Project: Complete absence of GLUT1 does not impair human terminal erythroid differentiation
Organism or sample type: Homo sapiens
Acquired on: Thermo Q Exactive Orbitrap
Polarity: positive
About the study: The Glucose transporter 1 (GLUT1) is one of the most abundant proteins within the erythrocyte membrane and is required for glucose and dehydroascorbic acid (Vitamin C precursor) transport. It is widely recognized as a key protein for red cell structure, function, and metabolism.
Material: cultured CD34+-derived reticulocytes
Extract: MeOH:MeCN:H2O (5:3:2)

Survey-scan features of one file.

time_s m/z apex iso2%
250 203.952 3.4e4 -
250 70.959 3.5e4 -
250 127.967 2.5e4 -
251 136.062 2.0e5 -
251 78.501 1.3e5 -
251 208.944 5.3e4 -
251 295.896 2.3e4 -
251 161.483 2.2e4 -
252 100.957 3.8e4 -
252 70.515 2.3e4 -
252 153.091 1.5e4 -
252 137.923 1.5e4 -
252 168.919 1.5e4 -
252 101.012 5.0e4 -
252 156.982 1.9e4 -
252 88.933 1.9e4 -
252 149.060 1.3e4 -
253 87.506 1.0e5 -
253 606.919 8.8e4 -
253 280.961 8.0e4 -
253 159.962 5.1e4 -
253 138.964 2.7e4 -
253 107.050 2.2e4 -
253 100.025 1.8e4 -
253 226.052 1.8e4 -
253 261.995 1.6e4 -
253 88.005 2.1e5 -
254 337.439 3.1e4 -
254 100.957 2.8e4 -
254 87.506 8.8e4 -
254 206.938 1.9e4 -
254 129.952 1.5e4 -
255 97.010 1.7e4 -
255 138.972 1.4e4 -
256 137.096 1.5e4 -
256 114.948 1.4e4 -
257 137.133 1.4e4 -
257 87.506 7.7e4 -
257 101.012 4.5e4 -
257 158.081 1.3e4 -
